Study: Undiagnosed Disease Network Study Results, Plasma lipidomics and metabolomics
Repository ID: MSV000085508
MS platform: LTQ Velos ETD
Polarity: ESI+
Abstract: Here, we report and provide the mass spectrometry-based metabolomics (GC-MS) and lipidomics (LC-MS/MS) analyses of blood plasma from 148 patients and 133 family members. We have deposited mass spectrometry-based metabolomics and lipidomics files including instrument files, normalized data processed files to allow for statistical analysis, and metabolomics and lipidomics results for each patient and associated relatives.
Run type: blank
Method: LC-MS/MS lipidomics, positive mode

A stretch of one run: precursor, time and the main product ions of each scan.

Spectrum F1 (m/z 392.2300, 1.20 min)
pico 375.2217 intens. 999 | pico 374.2882 intens. 553 | pico 357.2037 intens. 432 | pico 113.0185 intens. 294 | pico 157.1187 intens. 269 | pico 99.1347 intens. 248 | pico 97.0538 intens. 180 | pico 111.1348 intens. 153 | pico 332.3091 intens. 124 | pico 329.3331 intens. 115 | pico 341.1275 intens. 112 | pico 262.2257 intens. 111 | pico 101.1286 intens. 101 | pico 115.0297 intens. 96 | pico 169.0612 intens. 94 | pico 333.1688 intens. 86 | pico 123.1368 intens. 85 | pico 356.0155 intens. 80

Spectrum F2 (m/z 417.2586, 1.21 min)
pico 401.2010 intens. 999 | pico 383.2798 intens. 240 | pico 400.1997 intens. 180 | pico 99.1385 intens. 141 | pico 341.1740 intens. 127 | pico 122.9990 intens. 90 | pico 111.0165 intens. 89 | pico 157.1270 intens. 84 | pico 358.2352 intens. 67 | pico 373.2754 intens. 57 | pico 355.2902 intens. 54 | pico 139.0517 intens. 51 | pico 343.1414 intens. 49 | pico 169.2014 intens. 45 | pico 367.2854 intens. 41 | pico 141.1860 intens. 38 | pico 181.2054 intens. 34 | pico 330.1533 intens. 34

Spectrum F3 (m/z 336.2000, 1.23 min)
pico 318.2208 intens. 999 | pico 319.1596 intens. 417 | pico 222.1872 intens. 227 | pico 276.1967 intens. 131 | pico 101.1405 intens. 128 | pico 301.1070 intens. 116 | pico 113.0454 intens. 109 | pico 157.1421 intens. 93 | pico 123.1263 intens. 93 | pico 300.2341 intens. 92 | pico 285.2639 intens. 83 | pico 272.2430 intens. 76 | pico 206.1414 intens. 69 | pico 164.1624 intens. 68 | pico 278.2873 intens. 67 | pico 131.0546 intens. 67 | pico 248.2220 intens. 62 | pico 290.3034 intens. 56

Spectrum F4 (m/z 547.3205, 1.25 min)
pico 529.3853 intens. 999 | pico 417.1939 intens. 803 | pico 530.2271 intens. 781 | pico 528.5925 intens. 467 | pico 487.1920 intens. 423 | pico 512.1966 intens. 397 | pico 489.1891 intens. 352 | pico 449.1466 intens. 299 | pico 459.2991 intens. 214 | pico 361.0648 intens. 162 | pico 503.3513 intens. 150 | pico 433.3300 intens. 150 | pico 511.2496 intens. 148 | pico 501.3401 intens. 141 | pico 343.2114 intens. 136 | pico 374.1590 intens. 135 | pico 447.3334 intens. 131 | pico 471.3788 intens. 120

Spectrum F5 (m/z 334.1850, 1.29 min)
pico 317.1660 intens. 999 | pico 316.2546 intens. 633 | pico 169.1346 intens. 483 | pico 97.1157 intens. 419 | pico 101.0089 intens. 329 | pico 115.0746 intens. 294 | pico 109.1318 intens. 261 | pico 167.0934 intens. 236 | pico 113.1277 intens. 227 | pico 157.0643 intens. 225 | pico 171.0674 intens. 222 | pico 149.1385 intens. 212 | pico 123.0586 intens. 189 | pico 99.1144 intens. 189 | pico 299.2010 intens. 177 | pico 111.0166 intens. 134 | pico 141.0536 intens. 133 | pico 257.2680 intens. 126

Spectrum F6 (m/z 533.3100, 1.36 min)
pico 515.4009 intens. 999 | pico 524.8781 intens. 960 | pico 516.3817 intens. 626 | pico 498.2896 intens. 320 | pico 403.2109 intens. 305 | pico 473.2334 intens. 253 | pico 435.2575 intens. 208 | pico 514.6124 intens. 187 | pico 475.2679 intens. 186 | pico 413.1868 intens. 178 | pico 343.2381 intens. 154 | pico 497.4548 intens. 134 | pico 459.2885 intens. 129 | pico 445.2889 intens. 115 | pico 487.3324 intens. 113 | pico 361.1709 intens. 93 | pico 433.2452 intens. 92 | pico 329.2712 intens. 90

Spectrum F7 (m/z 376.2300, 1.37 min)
pico 359.1805 intens. 999 | pico 157.0605 intens. 501 | pico 99.0395 intens. 316 | pico 341.1637 intens. 313 | pico 358.3540 intens. 216 | pico 113.1208 intens. 89 | pico 169.0953 intens. 83 | pico 111.0633 intens. 79 | pico 299.0925 intens. 75 | pico 313.1922 intens. 61 | pico 115.0517 intens. 56 | pico 125.0754 intens. 52 | pico 109.0421 intens. 47 | pico 331.2563 intens. 47 | pico 171.0918 intens. 46 | pico 357.3001 intens. 42 | pico 301.1073 intens. 42 | pico 316.2697 intens. 38

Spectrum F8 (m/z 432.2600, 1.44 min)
pico 415.2388 intens. 999 | pico 397.2253 intens. 105 | pico 414.2406 intens. 98 | pico 302.1651 intens. 61 | pico 355.1469 intens. 45 | pico 157.0946 intens. 42 | pico 99.0961 intens. 41 | pico 97.0522 intens. 39 | pico 113.1057 intens. 39 | pico 369.2451 intens. 36 | pico 111.0495 intens. 35 | pico 123.1412 intens. 34 | pico 387.2565 intens. 32 | pico 381.2378 intens. 31 | pico 171.0807 intens. 30 | pico 141.0830 intens. 30 | pico 127.1032 intens. 29 | pico 357.1287 intens. 29

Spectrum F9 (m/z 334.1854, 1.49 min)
pico 317.2110 intens. 999 | pico 316.2794 intens. 552 | pico 101.0867 intens. 402 | pico 97.1047 intens. 377 | pico 169.1286 intens. 292 | pico 115.1071 intens. 269 | pico 171.1625 intens. 240 | pico 157.1195 intens. 239 | pico 109.0434 intens. 236 | pico 299.1925 intens. 214 | pico 149.0699 intens. 193 | pico 167.1618 intens. 177 | pico 141.0999 intens. 168 | pico 113.0317 intens. 158 | pico 99.1264 intens. 137 | pico 111.1461 intens. 119 | pico 215.1969 intens. 117 | pico 204.1854 intens. 116

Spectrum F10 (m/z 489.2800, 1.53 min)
pico 471.2260 intens. 999 | pico 472.2008 intens. 976 | pico 480.7641 intens. 870 | pico 429.3977 intens. 206 | pico 454.3827 intens. 205 | pico 431.2947 intens. 189 | pico 369.0725 intens. 173 | pico 445.2919 intens. 168 | pico 401.2978 intens. 155 | pico 391.1668 intens. 150 | pico 359.1929 intens. 145 | pico 287.1798 intens. 107 | pico 444.4552 intens. 100 | pico 285.0742 intens. 89 | pico 443.4564 intens. 88 | pico 399.1425 intens. 88 | pico 425.3106 intens. 87 | pico 478.0881 intens. 84

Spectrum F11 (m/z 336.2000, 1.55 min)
pico 336.1957 intens. 999 | pico 318.1775 intens. 671 | pico 319.1192 intens. 369 | pico 278.1758 intens. 103 | pico 222.1530 intens. 102 | pico 276.1129 intens. 96 | pico 115.0832 intens. 89 | pico 248.1094 intens. 86 | pico 300.1707 intens. 81 | pico 123.1650 intens. 77 | pico 99.0779 intens. 76 | pico 101.1388 intens. 76 | pico 137.0590 intens. 73 | pico 168.9935 intens. 70 | pico 301.1324 intens. 60 | pico 290.2591 intens. 57 | pico 111.1415 intens. 52 | pico 164.1616 intens. 51

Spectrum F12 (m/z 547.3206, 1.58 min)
pico 529.4166 intens. 999 | pico 417.1672 intens. 610 | pico 530.3848 intens. 591 | pico 528.5851 intens. 347 | pico 487.2673 intens. 308 | pico 449.0515 intens. 293 | pico 512.3430 intens. 285 | pico 489.2326 intens. 179 | pico 503.3150 intens. 174 | pico 427.2200 intens. 168 | pico 471.4082 intens. 150 | pico 511.3117 intens. 130 | pico 459.4151 intens. 121 | pico 539.0020 intens. 110 | pico 501.4231 intens. 96 | pico 302.3430 intens. 95 | pico 273.2050 intens. 92 | pico 536.4478 intens. 87

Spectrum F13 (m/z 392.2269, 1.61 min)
pico 375.1951 intens. 999 | pico 374.3246 intens. 637 | pico 357.2605 intens. 417 | pico 157.0471 intens. 306 | pico 113.0842 intens. 264 | pico 99.0607 intens. 214 | pico 332.2468 intens. 125 | pico 115.1195 intens. 112 | pico 109.1106 intens. 103 | pico 111.0408 intens. 100 | pico 341.2686 intens. 100 | pico 329.3194 intens. 100 | pico 171.1377 intens. 99 | pico 127.0501 intens. 92 | pico 262.2267 intens. 87 | pico 315.1526 intens. 80 | pico 153.1941 intens. 77 | pico 125.1033 intens. 74

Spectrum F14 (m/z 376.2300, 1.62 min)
pico 359.1797 intens. 999 | pico 157.0663 intens. 464 | pico 341.1469 intens. 410 | pico 99.0424 intens. 409 | pico 358.4194 intens. 204 | pico 97.0334 intens. 110 | pico 113.1225 intens. 110 | pico 169.1149 intens. 94 | pico 299.0365 intens. 91 | pico 123.0654 intens. 83 | pico 111.0443 intens. 81 | pico 115.0418 intens. 79 | pico 141.0570 intens. 69 | pico 171.1332 intens. 56 | pico 316.2069 intens. 51 | pico 109.1161 intens. 50 | pico 246.2028 intens. 50 | pico 301.2278 intens. 46

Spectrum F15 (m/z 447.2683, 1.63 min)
pico 431.3314 intens. 999 | pico 318.1667 intens. 431 | pico 413.2282 intens. 406 | pico 430.4327 intens. 345 | pico 169.1028 intens. 309 | pico 123.0775 intens. 190 | pico 157.0853 intens. 174 | pico 115.0516 intens. 164 | pico 97.0593 intens. 153 | pico 141.1546 intens. 142 | pico 113.1305 intens. 141 | pico 99.1311 intens. 137 | pico 381.2429 intens. 111 | pico 109.1160 intens. 110 | pico 371.2569 intens. 106 | pico 385.2791 intens. 106 | pico 204.1509 intens. 101 | pico 125.1389 intens. 95

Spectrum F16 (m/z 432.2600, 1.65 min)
pico 415.2457 intens. 999 | pico 397.2819 intens. 129 | pico 414.4135 intens. 79 | pico 123.1282 intens. 52 | pico 355.0705 intens. 51 | pico 99.0737 intens. 48 | pico 369.3561 intens. 47 | pico 113.0578 intens. 46 | pico 302.2557 intens. 45 | pico 127.1503 intens. 39 | pico 157.0734 intens. 39 | pico 387.1546 intens. 38 | pico 171.0654 intens. 37 | pico 381.3101 intens. 35 | pico 111.1393 intens. 35 | pico 415.8549 intens. 31 | pico 227.1998 intens. 30 | pico 169.0758 intens. 29

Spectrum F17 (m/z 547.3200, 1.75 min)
pico 529.4476 intens. 999 | pico 530.3469 intens. 805 | pico 417.3803 intens. 599 | pico 512.3718 intens. 423 | pico 449.1867 intens. 370 | pico 528.7127 intens. 362 | pico 487.3127 intens. 290 | pico 511.3174 intens. 268 | pico 489.2280 intens. 261 | pico 427.2131 intens. 206 | pico 501.4144 intens. 170 | pico 459.3644 intens. 161 | pico 357.2603 intens. 158 | pico 471.3261 intens. 154 | pico 470.2694 intens. 149 | pico 538.8644 intens. 145 | pico 373.2596 intens. 142 | pico 447.3789 intens. 138

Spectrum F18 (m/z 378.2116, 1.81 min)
pico 360.1928 intens. 999 | pico 361.2767 intens. 735 | pico 99.0117 intens. 512 | pico 248.1327 intens. 491 | pico 113.1426 intens. 461 | pico 97.0988 intens. 359 | pico 115.1115 intens. 338 | pico 111.0860 intens. 326 | pico 157.1581 intens. 317 | pico 123.0689 intens. 237 | pico 141.1304 intens. 215 | pico 101.1040 intens. 194 | pico 231.1368 intens. 180 | pico 159.1081 intens. 169 | pico 318.2821 intens. 153 | pico 155.0935 intens. 127 | pico 343.1611 intens. 122 | pico 332.8129 intens. 120

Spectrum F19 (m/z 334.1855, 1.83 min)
pico 317.1812 intens. 999 | pico 316.3176 intens. 519 | pico 97.1014 intens. 341 | pico 171.1487 intens. 241 | pico 99.0997 intens. 230 | pico 101.0547 intens. 214 | pico 113.1435 intens. 213 | pico 169.1055 intens. 204 | pico 167.1195 intens. 185 | pico 157.0842 intens. 183 | pico 215.1679 intens. 148 | pico 115.1539 intens. 131 | pico 149.1822 intens. 126 | pico 125.1183 intens. 118 | pico 139.1176 intens. 103 | pico 111.1517 intens. 103 | pico 274.2918 intens. 93 | pico 131.0415 intens. 81

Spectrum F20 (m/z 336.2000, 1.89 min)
pico 318.2332 intens. 999 | pico 319.0952 intens. 477 | pico 290.2907 intens. 103 | pico 300.2575 intens. 102 | pico 248.2971 intens. 100 | pico 99.1151 intens. 98 | pico 285.1910 intens. 96 | pico 301.1783 intens. 95 | pico 123.0724 intens. 89 | pico 164.1871 intens. 64 | pico 308.3015 intens. 59 | pico 276.1481 intens. 57 | pico 121.0401 intens. 56 | pico 294.3309 intens. 52 | pico 278.2226 intens. 51 | pico 218.1561 intens. 46 | pico 113.0516 intens. 45 | pico 170.9986 intens. 44

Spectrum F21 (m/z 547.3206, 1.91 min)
pico 529.4144 intens. 999 | pico 530.3813 intens. 643 | pico 417.2286 intens. 354 | pico 528.5595 intens. 323 | pico 489.1867 intens. 314 | pico 512.3383 intens. 273 | pico 487.3169 intens. 249 | pico 448.9991 intens. 189 | pico 511.1478 intens. 151 | pico 427.1824 intens. 114 | pico 357.1881 intens. 108 | pico 471.4382 intens. 98 | pico 359.1143 intens. 95 | pico 485.3353 intens. 92 | pico 374.2814 intens. 90 | pico 503.3563 intens. 88 | pico 501.3004 intens. 88 | pico 197.1117 intens. 78

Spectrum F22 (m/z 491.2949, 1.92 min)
pico 474.3724 intens. 999 | pico 475.2244 intens. 940 | pico 362.2250 intens. 507 | pico 457.2816 intens. 354 | pico 432.3204 intens. 339 | pico 157.1448 intens. 210 | pico 113.0557 intens. 174 | pico 123.0500 intens. 168 | pico 111.1456 intens. 145 | pico 415.2493 intens. 141 | pico 473.3659 intens. 137 | pico 115.1349 intens. 124 | pico 141.0601 intens. 121 | pico 248.1554 intens. 114 | pico 425.3644 intens. 114 | pico 125.0547 intens. 96 | pico 447.3179 intens. 86 | pico 417.2390 intens. 86

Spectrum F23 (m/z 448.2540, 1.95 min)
pico 431.1961 intens. 999 | pico 318.1697 intens. 392 | pico 430.3759 intens. 349 | pico 169.0781 intens. 293 | pico 413.1479 intens. 290 | pico 115.0259 intens. 170 | pico 157.1418 intens. 154 | pico 141.1113 intens. 147 | pico 99.0460 intens. 142 | pico 123.1019 intens. 131 | pico 385.1744 intens. 130 | pico 371.1738 intens. 128 | pico 111.0346 intens. 128 | pico 204.1546 intens. 126 | pico 109.0904 intens. 120 | pico 187.1017 intens. 118 | pico 113.1279 intens. 118 | pico 97.0610 intens. 115

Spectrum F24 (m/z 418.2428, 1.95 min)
pico 99.0440 intens. 999 | pico 123.1169 intens. 939 | pico 255.1174 intens. 623 | pico 225.1727 intens. 590 | pico 267.0738 intens. 587 | pico 195.1434 intens. 574 | pico 290.7600 intens. 567 | pico 415.7585 intens. 517 | pico 331.1795 intens. 503

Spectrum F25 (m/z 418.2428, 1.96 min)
pico 401.2666 intens. 999 | pico 402.2548 intens. 532 | pico 383.2790 intens. 145 | pico 384.2186 intens. 133 | pico 359.2324 intens. 123 | pico 373.2288 intens. 114 | pico 127.0785 intens. 88 | pico 319.2314 intens. 88 | pico 361.2598 intens. 84 | pico 275.2550 intens. 80 | pico 377.2391 intens. 75 | pico 123.0885 intens. 73 | pico 345.3138 intens. 72 | pico 363.0471 intens. 66 | pico 305.1788 intens. 64 | pico 391.3897 intens. 62 | pico 270.9476 intens. 54 | pico 331.3181 intens. 54

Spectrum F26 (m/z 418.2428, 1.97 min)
pico 401.1731 intens. 999 | pico 383.1632 intens. 266 | pico 400.3390 intens. 251 | pico 341.2530 intens. 119 | pico 373.1016 intens. 107 | pico 157.0885 intens. 95 | pico 98.9815 intens. 94 | pico 169.0784 intens. 76 | pico 358.1035 intens. 70 | pico 367.2405 intens. 60 | pico 113.0355 intens. 60 | pico 355.2560 intens. 57 | pico 111.1437 intens. 52 | pico 115.0876 intens. 48 | pico 288.1338 intens. 46 | pico 153.1751 intens. 46 | pico 97.0740 intens. 41 | pico 313.1423 intens. 36

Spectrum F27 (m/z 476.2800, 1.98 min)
pico 459.2695 intens. 999 | pico 441.1341 intens. 218 | pico 458.3911 intens. 168 | pico 346.2136 intens. 107 | pico 123.1162 intens. 93 | pico 113.0195 intens. 86 | pico 157.1131 intens. 84 | pico 399.1557 intens. 83 | pico 413.3529 intens. 53 | pico 457.3888 intens. 52 | pico 181.1728 intens. 40 | pico 139.0444 intens. 39 | pico 99.1047 intens. 37 | pico 401.2189 intens. 37 | pico 425.2028 intens. 35 | pico 431.2649 intens. 33 | pico 137.1301 intens. 33 | pico 215.0854 intens. 33

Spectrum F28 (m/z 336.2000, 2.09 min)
pico 318.1939 intens. 999 | pico 319.2630 intens. 429 | pico 301.2202 intens. 123 | pico 278.2439 intens. 77 | pico 248.1372 intens. 75 | pico 290.2058 intens. 74 | pico 115.1198 intens. 68 | pico 222.2554 intens. 65 | pico 123.1405 intens. 64 | pico 232.1900 intens. 64 | pico 138.1135 intens. 53 | pico 99.0780 intens. 51 | pico 131.1061 intens. 50 | pico 95.1256 intens. 50 | pico 165.1720 intens. 47 | pico 109.0884 intens. 47 | pico 308.2937 intens. 41 | pico 157.0763 intens. 41

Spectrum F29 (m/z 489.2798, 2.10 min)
pico 471.3852 intens. 999 | pico 480.8406 intens. 769 | pico 472.3603 intens. 705 | pico 470.7501 intens. 325 | pico 429.2694 intens. 214 | pico 454.2928 intens. 198 | pico 445.1523 intens. 190 | pico 359.1292 intens. 146 | pico 431.3711 intens. 141 | pico 412.3338 intens. 136 | pico 391.2240 intens. 133 | pico 369.1231 intens. 121 | pico 415.1797 intens. 118 | pico 401.2651 intens. 117 | pico 299.1524 intens. 105 | pico 453.3895 intens. 105 | pico 389.3031 intens. 94 | pico 357.1879 intens. 91

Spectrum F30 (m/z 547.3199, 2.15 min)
pico 529.3904 intens. 999 | pico 530.3195 intens. 716 | pico 512.1561 intens. 368 | pico 528.6393 intens. 340 | pico 417.2800 intens. 322 | pico 489.3170 intens. 253 | pico 448.9930 intens. 244 | pico 487.1634 intens. 236 | pico 459.2349 intens. 219 | pico 473.2769 intens. 127 | pico 359.2294 intens. 117 | pico 503.2323 intens. 102 | pico 501.4625 intens. 101 | pico 415.3076 intens. 97 | pico 511.0261 intens. 97 | pico 123.1231 intens. 95 | pico 470.2706 intens. 89 | pico 245.1779 intens. 86
